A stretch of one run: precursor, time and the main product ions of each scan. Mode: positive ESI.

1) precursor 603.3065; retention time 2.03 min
#Product m/z	Rel. Int.
244.1306	1000
197.1265	172
147.0773	107
245.1302	93
407.1899	68
233.1269	67
169.1317	62
603.3124	60
360.1901	52
227.1030	51
136.0734	48
261.1242	44
504.2489	40
408.1947	23
342.1888	22
457.2472	20
505.2543	20

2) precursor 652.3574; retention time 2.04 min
#Product m/z	Rel. Int.
314.1713	1000
217.1178	192
339.2012	180
315.1753	146
208.1057	135
634.3594	94
211.1429	76
322.1753	72
321.1907	71
226.1177	69
276.1708	53
195.1116	52
181.0976	52
183.1471	47
209.1012	45
198.1242	44
419.2281	41
427.2529	38
207.1008	35
294.1803	32
652.3658	32
296.1524	28

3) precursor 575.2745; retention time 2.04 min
#Product m/z	Rel. Int.
217.1340	1000
428.2083	915
331.1607	895
231.1174	444
245.1270	402
230.1140	396
226.1176	324
120.0781	294
215.1427	269
314.1291	259
244.1234	222
216.1353	185
429.2232	185
243.1384	172
332.1431	165
246.1275	150
199.1139	142
234.1148	142
346.1517	142
259.1065	137
251.1467	127
416.7366	125

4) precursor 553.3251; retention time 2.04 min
#Product m/z	Rel. Int.
244.1284	1000
211.1434	234
147.0755	155
183.1482	149
227.1069	85
212.1075	65
440.2541	62
215.1333	56
245.1253	52
310.2216	47
327.1604	42
126.0546	41
229.1596	41
309.1450	38
315.1715	36
343.2002	34
326.1738	31
266.1250	30
130.0512	29
427.7122	29
185.0912	27
213.1082	26

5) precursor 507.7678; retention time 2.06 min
#Product m/z	Rel. Int.
314.1719	1000
217.1183	955
474.2107	604
266.1237	539
363.1755	521
155.0928	298
235.1160	291
181.0992	269
110.0710	256
346.1570	240
491.2367	216
208.1098	212
237.1156	194
246.1204	190
473.2247	184
191.0819	175
345.1681	175
446.2147	159
300.1407	137
182.0971	135
328.1831	131
286.1300	128

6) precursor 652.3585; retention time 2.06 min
#Product m/z	Rel. Int.
314.1720	1000
217.1181	246
339.2025	191
634.3568	147
208.1067	129
322.1766	125
226.1190	104
315.1741	100
276.1734	67
321.1880	66
635.3569	52
211.1416	44
436.2530	44
340.2014	41
181.0952	32
180.1103	31
391.2299	30
294.1789	29
427.2520	29
209.0972	28
207.0962	26
198.1214	25

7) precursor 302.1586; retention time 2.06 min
#Product m/z	Rel. Int.
233.1264	1000
169.1316	992
136.0748	868
197.1272	853
244.1278	680
70.0611	561
147.0732	457
84.0428	419
227.0998	419
130.0510	377
261.1240	320
170.1360	209
245.1332	183
107.0458	181
137.0708	171
148.0819	168
198.1286	155
236.1394	152
126.0554	129
73.0802	119
167.1097	116
119.0524	114

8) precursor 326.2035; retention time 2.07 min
#Product m/z	Rel. Int.
229.1549	1000
183.1476	716
213.1239	490
215.1397	487
208.1073	458
322.1763	300
172.0458	293
181.0927	252
146.0233	227
70.0637	220
209.0915	199
207.1026	181
191.0357	158
276.1722	158
98.0593	156
184.1540	153
180.1113	133
72.0819	124
190.0312	119
198.1255	110
321.1884	101
211.1411	98

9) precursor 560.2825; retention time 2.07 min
#Product m/z	Rel. Int.
217.1178	1000
231.0978	407
203.1024	282
218.1183	100
232.1005	47
199.1075	41
245.1148	39
101.0695	37
185.0914	35
168.0641	28
70.0630	27
344.1750	26
330.2053	22
313.1986	21

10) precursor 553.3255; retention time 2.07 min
#Product m/z	Rel. Int.
244.1286	1000
211.1427	236
227.1009	119
212.1027	93
183.1469	91
147.0760	85
229.1570	55
245.1306	50
343.2044	48
70.0594	38
217.0963	37
310.1621	37
246.1295	36
130.0487	32
148.0689	32
213.1172	32
327.1677	32
310.2000	29
169.1349	27
198.1206	27
253.1338	27
322.1431	24

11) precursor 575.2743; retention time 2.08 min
#Product m/z	Rel. Int.
217.1323	1000
428.2119	947
331.1596	642
245.1277	392
244.1258	364
226.1200	274
227.1057	155
323.1724	153
198.1286	147
234.1132	143
313.1509	140
120.0765	136
229.1240	128
430.2179	117
70.0615	113
221.1051	111
429.2252	108
216.0955	102
332.1544	100
235.1153	96
311.1624	92
333.1185	81

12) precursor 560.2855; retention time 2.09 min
#Product m/z	Rel. Int.
217.1187	1000
231.0974	508
203.1028	457
218.1197	151
245.1135	64
330.1990	62
232.1022	56
86.0930	55
185.0875	50
199.1101	46
140.0694	38
168.0641	34
204.1033	31
344.1823	30
70.0623	29
169.0921	24
159.0795	23
211.1454	22
212.0996	21

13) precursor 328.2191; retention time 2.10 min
#Product m/z	Rel. Int.
229.1559	1000
215.1388	204
213.1231	136
70.0593	135
86.0946	106
208.1046	105
230.1569	93
173.0440	89
183.1458	78
184.1563	64
172.0399	63
169.1322	61
214.1307	56
190.0274	50
185.1620	50
191.0406	49
198.1288	42
116.0711	38
207.1023	38
322.1855	38
120.0806	37
83.0613	35

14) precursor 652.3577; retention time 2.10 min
#Product m/z	Rel. Int.
314.1724	1000
217.1176	375
339.2002	227
208.1094	155
315.1768	144
226.1200	113
322.1792	108
634.3539	86
181.0965	85
218.1192	76
321.1939	75
276.1752	70
296.1606	68
419.2245	52
209.1033	48
340.2010	46
183.1466	44
211.1486	44
427.2568	44
207.1045	38
436.2527	34
437.2694	32

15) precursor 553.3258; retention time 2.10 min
#Product m/z	Rel. Int.
244.1301	1000
147.0761	193
211.1431	192
183.1464	87
212.1054	78
327.1683	76
245.1310	70
227.1013	58
229.1558	43
201.1229	42
213.0899	38
70.0615	33
246.1314	32
196.0596	30
310.2039	27
553.3287	26
86.0940	26
167.0802	25
197.1294	25
169.1337	24
343.1935	22

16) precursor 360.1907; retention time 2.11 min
#Product m/z	Rel. Int.
229.1539	1000
230.1531	336
209.0565	169
86.0935	139
217.1327	129
120.0806	126
247.1277	126
227.0684	114
324.0483	106
72.0818	96
226.0802	96
233.0821	96
311.2635	96
141.0999	93
89.0382	91
187.1476	91
70.0614	86
158.0164	86
181.0749	86
188.1255	86
195.1134	86
191.1097	83

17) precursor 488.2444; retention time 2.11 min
#Product m/z	Rel. Int.
341.1847	1000
217.1337	921
245.1227	724
244.1272	713
70.0622	345
147.0767	329
279.1387	226
130.0511	182
120.0785	155
261.1271	147
218.1353	118
201.1275	116
116.0705	108
311.2072	108
127.0520	100
215.1367	100
255.1049	95
110.0726	92
240.1117	89
72.0818	87
238.1207	87
438.7101	87

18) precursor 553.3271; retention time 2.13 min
#Product m/z	Rel. Int.
244.1296	1000
211.1426	235
147.0753	117
183.1489	116
245.1300	84
343.1934	48
310.2107	47
227.0999	34
212.1392	28
440.2487	24

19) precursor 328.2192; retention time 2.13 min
#Product m/z	Rel. Int.
215.1388	1000
229.1546	273
70.0629	188
183.1444	94
208.1077	87
86.0960	87
169.1294	58
116.0704	55
216.1468	52
190.0351	51
84.0459	50
213.1294	48
172.0399	42
170.1389	40
167.1178	35
186.1635	35
165.1296	29
147.0211	27
282.0687	27
322.1414	27
278.1110	27
321.1880	27

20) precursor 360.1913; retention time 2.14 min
#Product m/z	Rel. Int.
229.1533	1000
70.0614	252
183.1443	250
181.0915	159
235.1105	145
169.0930	140
247.1164	123
263.1386	115
231.1592	110
314.1037	100
314.2054	98
230.1453	88
86.0918	83
118.0774	81
150.1054	81
185.1560	78
215.1367	76
116.0704	74
136.0654	74
140.1475	74
166.0894	74
104.0544	71

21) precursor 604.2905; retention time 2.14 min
#Product m/z	Rel. Int.
244.1274	1000
233.1300	673
261.1238	556
227.1015	496
360.1930	475
326.1702	412
489.2282	343
197.1270	330
136.0726	289
169.1291	271
245.1159	253
228.1053	184
342.1808	164
246.1124	144
344.1677	137
70.0599	135
116.0704	128
327.1699	126
490.2421	123
229.1345	119
441.2326	119
604.2908	116

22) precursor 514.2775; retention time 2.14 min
#Product m/z	Rel. Int.
284.1260	1000
415.2188	542
197.1271	348
243.1368	252
169.1314	233
155.0835	215
416.2210	172
302.1440	151
254.1472	149
261.1395	133
300.1581	133
159.0808	123
132.1017	121
383.1930	115
214.1281	112
397.2013	112
301.1582	107
244.1350	92
318.1724	85
127.0816	75
215.1460	75
299.0932	71

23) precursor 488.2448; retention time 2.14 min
#Product m/z	Rel. Int.
245.1178	1000
244.1275	718
217.1349	362
342.1804	296
246.1171	257
341.1871	253
70.0614	213
243.1316	159
229.1248	157
197.1240	133
116.0704	126
324.1644	108
130.0489	101
377.1767	95
147.0710	91
148.0585	89
129.0861	83
211.1445	83
225.1132	83
203.0836	81
272.1641	77
212.1329	72

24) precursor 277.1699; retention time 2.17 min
#Product m/z	Rel. Int.
183.1489	1000
211.1450	894
70.0624	518
169.1352	397
86.0946	355
130.0494	249
84.0460	227
244.1298	220
147.0740	210
227.1021	207
184.1497	188
197.1322	155
212.1470	131
98.0566	126
148.0783	96
165.1408	86
195.0690	86
137.0703	80
241.1555	75
213.1408	74
167.1571	73
155.1531	71

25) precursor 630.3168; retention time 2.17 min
#Product m/z	Rel. Int.
244.1296	1000
245.1309	135
147.0762	108
391.1938	100
630.3259	94
369.1866	60
387.1982	58
240.1330	54
129.1053	48
227.1034	42
304.1629	37
359.2112	35
217.1200	34
392.2034	34
484.2589	32
183.1494	30
456.2607	30
229.1604	29
130.0489	28
120.0831	27
309.1936	27
139.0857	24

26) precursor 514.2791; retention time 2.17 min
#Product m/z	Rel. Int.
284.1252	1000
415.2183	962
155.0803	433
243.1346	408
187.0716	249
197.1274	185
256.1305	168
416.2203	155
169.1334	152
254.1487	136
261.1445	128
397.2122	115
355.1963	98
244.1324	96
383.1908	92
285.1313	89
127.0880	80
300.1535	76
229.1551	71
302.1346	69
159.0766	60
318.1673	59

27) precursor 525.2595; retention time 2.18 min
#Product m/z	Rel. Int.
244.1302	1000
147.0729	305
245.1302	229
314.1804	163
395.1023	107
371.2462	96
511.1696	91
211.1355	89
274.1182	89
226.0885	87
199.1714	80
227.1104	80
87.0943	78
130.0490	78
169.1346	78
228.0975	78
265.0623	78
153.1035	76
229.1520	76
369.1367	76
143.1212	73
260.1797	73

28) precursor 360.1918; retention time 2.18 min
#Product m/z	Rel. Int.
229.1549	1000
230.1546	190
201.1219	175
247.1108	146
70.0610	70
104.0508	59
120.0820	59
217.1290	52
122.0726	51
160.0905	51
183.1210	51
198.0986	51
211.1299	47
151.0598	44
238.1307	44
243.0643	44
319.1399	43
331.1619	43
251.1298	42
188.1606	40
281.1387	40
292.2064	40

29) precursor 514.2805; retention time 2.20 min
#Product m/z	Rel. Int.
284.1282	1000
415.2182	732
155.0784	513
302.1327	292
243.1340	276
229.1589	204
416.2141	162
197.1281	161
187.0734	160
169.1305	151
397.2104	145
514.2857	145
261.1476	143
141.0622	140
383.1913	136
380.6637	108
264.1014	100
318.1623	99
203.1033	95
226.1224	95
355.1901	92
252.0904	80

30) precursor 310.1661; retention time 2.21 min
#Product m/z	Rel. Int.
244.1682	1000
217.1321	496
226.1519	377
147.1112	284
120.0787	256
70.0634	234
129.1027	234
245.1636	209
181.0973	196
175.0968	174
84.0766	143
300.1684	143
209.1305	130
115.0867	121
110.0727	113
124.0667	105
196.0406	105
201.1155	102
227.1167	102
270.1751	102
131.0766	96
182.1376	96

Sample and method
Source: Pseudomonas aeruginosa
Instrument: microTOF LC
Preparation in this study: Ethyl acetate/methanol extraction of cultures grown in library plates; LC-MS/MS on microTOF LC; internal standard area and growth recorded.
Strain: PA14
Genotype: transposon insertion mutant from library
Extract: ethyl acetate/methanol
Dataset: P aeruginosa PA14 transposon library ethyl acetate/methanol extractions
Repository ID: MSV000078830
